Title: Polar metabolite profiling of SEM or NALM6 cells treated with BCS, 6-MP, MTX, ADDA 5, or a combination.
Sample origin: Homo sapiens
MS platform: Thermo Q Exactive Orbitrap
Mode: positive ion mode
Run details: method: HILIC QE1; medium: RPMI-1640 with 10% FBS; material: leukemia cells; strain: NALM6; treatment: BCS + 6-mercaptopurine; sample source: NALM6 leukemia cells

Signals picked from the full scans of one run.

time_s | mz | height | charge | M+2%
462 | 391.098 | 2.9e5 | - | -
462 | 444.379 | 2.7e5 | - | -
462 | 249.119 | 2.0e5 | - | -
462 | 445.108 | 1.5e5 | - | -
462 | 200.183 | 1.1e5 | - | -
464 | 337.135 | 2.9e5 | - | -
464 | 73.790 | 1.5e5 | - | -
464 | 411.049 | 1.4e5 | - | -
466 | 172.133 | 1.0e5 | - | -
467 | 124.096 | 2.1e5 | - | -
470 | 518.256 | 7.6e5 | 1 | -
470 | 706.009 | 5.6e5 | 1 | -
470 | 130.044 | 4.5e5 | - | -
470 | 435.219 | 4.4e5 | - | -
470 | 195.122 | 4.2e5 | - | -
470 | 412.098 | 3.3e5 | - | -
470 | 314.134 | 3.2e5 | - | -
470 | 205.191 | 3.0e5 | - | -
470 | 461.358 | 2.9e5 | - | -
470 | 130.043 | 2.8e5 | - | -
470 | 191.040 | 2.5e5 | - | -
470 | 194.117 | 2.3e5 | - | -
470 | 370.167 | 2.1e5 | - | -
470 | 437.092 | 2.1e5 | - | -
470 | 548.228 | 1.9e5 | - | -
470 | 205.129 | 1.7e5 | - | -
470 | 202.180 | 1.7e5 | - | -
470 | 167.154 | 1.5e5 | - | -
470 | 138.091 | 1.5e5 | - | -
470 | 239.149 | 1.4e5 | - | -
470 | 119.045 | 1.3e5 | - | -
470 | 251.185 | 1.2e5 | - | -
472 | 110.027 | 8.5e5 | - | -
472 | 147.070 | 8.4e5 | - | -
472 | 281.139 | 4.4e5 | - | -
472 | 147.068 | 4.4e5 | - | -
472 | 438.220 | 3.6e5 | - | -
472 | 207.097 | 3.3e5 | - | -
472 | 169.986 | 3.1e5 | - | -
472 | 151.047 | 2.8e5 | - | -
472 | 506.256 | 2.8e5 | - | -
472 | 147.065 | 2.7e5 | - | -
472 | 183.040 | 2.6e5 | - | -
472 | 386.162 | 2.4e5 | - | -
472 | 328.109 | 2.1e5 | - | -
472 | 582.989 | 1.7e5 | - | -
472 | 338.157 | 1.6e5 | - | -
472 | 446.104 | 1.4e5 | - | -
472 | 330.336 | 1.3e5 | - | -
472 | 115.123 | 1.3e5 | - | -
472 | 184.181 | 1.2e5 | - | -
472 | 144.138 | 9.3e4 | - | -
474 | 167.048 | 5.7e5 | - | -
474 | 127.025 | 5.1e5 | - | -
474 | 108.011 | 3.5e5 | - | -
474 | 130.010 | 1.8e5 | - | -
474 | 143.048 | 1.8e5 | - | -
474 | 147.063 | 1.7e5 | - | -
474 | 128.026 | 1.7e5 | - | -
474 | 147.091 | 1.6e5 | - | -
474 | 112.075 | 1.3e5 | - | -
474 | 174.127 | 1.2e5 | - | -
474 | 202.118 | 1.2e5 | - | -
474 | 153.029 | 1.1e5 | - | -
474 | 234.148 | 1.1e5 | - | -
474 | 146.165 | 1.1e5 | - | -
474 | 381.170 | 8.0e4 | - | -
475 | 140.082 | 5.0e5 | - | -
475 | 166.108 | 2.0e5 | - | -
475 | 152.070 | 1.2e5 | - | -
477 | 127.021 | 1.6e5 | - | -
477 | 147.091 | 1.2e5 | - | -
478 | 251.036 | 7.9e5 | - | -
478 | 148.003 | 7.4e5 | - | -
478 | 130.044 | 5.6e5 | - | -
478 | 243.097 | 5.0e5 | - | -
478 | 130.054 | 4.3e5 | - | -
478 | 131.047 | 4.0e5 | - | -
478 | 398.032 | 3.4e5 | - | -
478 | 147.123 | 3.0e5 | - | -
478 | 172.079 | 3.0e5 | - | -
478 | 473.119 | 2.4e5 | - | -
478 | 130.089 | 1.9e5 | - | -
478 | 135.101 | 9.5e4 | - | -
480 | 201.050 | 5.8e5 | - | -
480 | 523.047 | 3.5e5 | - | -
480 | 236.076 | 3.3e5 | - | -
480 | 413.021 | 2.0e5 | - | -
480 | 219.069 | 1.7e5 | - | -
480 | 100.039 | 1.1e5 | - | -
482 | 124.082 | 7.6e5 | - | -
482 | 124.083 | 5.9e5 | - | -
482 | 301.114 | 1.5e5 | - | -
483 | 147.083 | 8.9e5 | - | -
483 | 219.061 | 4.7e5 | - | -
483 | 147.028 | 3.6e5 | - | -
483 | 348.140 | 2.4e5 | - | -
483 | 353.071 | 2.2e5 | - | -
483 | 476.069 | 2.2e5 | - | -
483 | 366.054 | 1.9e5 | - | -
483 | 307.113 | 1.8e5 | - | -
483 | 200.055 | 1.8e5 | - | -
483 | 334.075 | 1.7e5 | - | -
483 | 274.055 | 1.6e5 | - | -
483 | 348.092 | 1.6e5 | - | -
483 | 136.021 | 1.5e5 | - | -
483 | 147.056 | 1.5e5 | - | -
483 | 147.087 | 1.4e5 | - | -
483 | 365.082 | 9.6e4 | - | -
485 | 360.060 | 6.8e5 | - | -
485 | 248.076 | 6.7e5 | - | -
485 | 174.039 | 6.6e5 | - | -
485 | 364.124 | 6.2e5 | - | -
485 | 194.066 | 6.2e5 | - | -
485 | 265.102 | 5.4e5 | - | -
485 | 234.060 | 4.7e5 | - | -
485 | 386.092 | 4.3e5 | - | -
485 | 394.145 | 4.2e5 | - | -
485 | 463.119 | 4.1e5 | - | -
485 | 264.071 | 4.0e5 | - | -
485 | 384.077 | 3.8e5 | - | -
485 | 238.092 | 3.7e5 | - | -
485 | 306.081 | 3.6e5 | - | -
485 | 318.080 | 3.6e5 | - | -
485 | 95.013 | 3.5e5 | - | -
485 | 332.097 | 3.5e5 | - | -
485 | 361.182 | 3.3e5 | - | -
485 | 389.011 | 3.0e5 | - | -
485 | 296.051 | 2.9e5 | - | -
485 | 337.030 | 2.8e5 | - | -
485 | 319.063 | 2.5e5 | - | -
485 | 216.050 | 2.5e5 | - | -
485 | 400.072 | 2.4e5 | - | -
485 | 262.103 | 2.2e5 | - | -
485 | 113.023 | 2.1e5 | - | -
485 | 396.113 | 2.0e5 | - | -
485 | 486.071 | 2.0e5 | - | -
485 | 351.103 | 1.9e5 | - | -
485 | 344.097 | 1.9e5 | - | -
485 | 335.108 | 1.8e5 | - | -
485 | 235.092 | 1.8e5 | - | -
485 | 261.071 | 1.7e5 | - | -
485 | 362.107 | 1.7e5 | - | -
485 | 375.051 | 1.7e5 | - | -
485 | 271.092 | 1.7e5 | - | -
485 | 299.087 | 1.7e5 | - | -
485 | 174.076 | 1.6e5 | - | -
485 | 313.011 | 1.6e5 | - | -
485 | 432.124 | 1.5e5 | - | -
485 | 251.112 | 1.5e5 | - | -
485 | 322.113 | 1.2e5 | - | -
485 | 450.135 | 1.1e5 | - | -
486 | 291.082 | 8.9e5 | - | -
486 | 351.043 | 8.7e5 | 1 | -
486 | 378.083 | 8.6e5 | 1 | -
486 | 363.114 | 8.5e5 | - | -
486 | 266.087 | 8.1e5 | - | -
486 | 166.071 | 7.9e5 | - | -
486 | 215.066 | 7.6e5 | - | -
486 | 141.018 | 7.5e5 | - | -
486 | 230.065 | 7.2e5 | - | -
486 | 272.087 | 7.0e5 | - | -
486 | 381.113 | 6.2e5 | - | -
486 | 144.982 | 6.0e5 | - | -
486 | 344.072 | 5.9e5 | - | -
486 | 334.124 | 5.8e5 | - | -
486 | 295.113 | 5.2e5 | - | -
486 | 430.108 | 5.1e5 | - | -
486 | 537.041 | 5.1e5 | - | -
486 | 267.061 | 4.9e5 | - | -
486 | 394.078 | 4.9e5 | - | -
486 | 259.092 | 4.7e5 | - | -
486 | 382.042 | 4.5e5 | - | -
486 | 190.071 | 4.4e5 | - | -
486 | 405.113 | 3.9e5 | - | -
486 | 311.050 | 3.8e5 | - | -
486 | 147.084 | 3.6e5 | - | -
486 | 210.060 | 3.6e5 | - | -
486 | 370.097 | 3.5e5 | - | -
486 | 421.107 | 3.1e5 | - | -
486 | 365.105 | 3.0e5 | - | -
486 | 387.103 | 3.0e5 | - | -
486 | 377.118 | 3.0e5 | - | -
486 | 447.105 | 3.0e5 | - | -
486 | 199.021 | 2.9e5 | - | -
486 | 88.039 | 2.9e5 | - | -
486 | 232.042 | 2.9e5 | - | -
486 | 324.092 | 2.9e5 | - | -
486 | 386.118 | 2.7e5 | - | -
486 | 188.055 | 2.7e5 | - | -
486 | 423.124 | 2.7e5 | - | -
486 | 146.980 | 2.6e5 | - | -
486 | 229.081 | 2.5e5 | - | -
486 | 375.040 | 2.4e5 | - | -
486 | 493.110 | 2.3e5 | - | -
486 | 308.097 | 2.3e5 | - | -
486 | 176.055 | 2.2e5 | - | -
486 | 287.087 | 2.2e5 | - | -
486 | 449.103 | 2.1e5 | - | -
486 | 352.087 | 2.1e5 | - | -
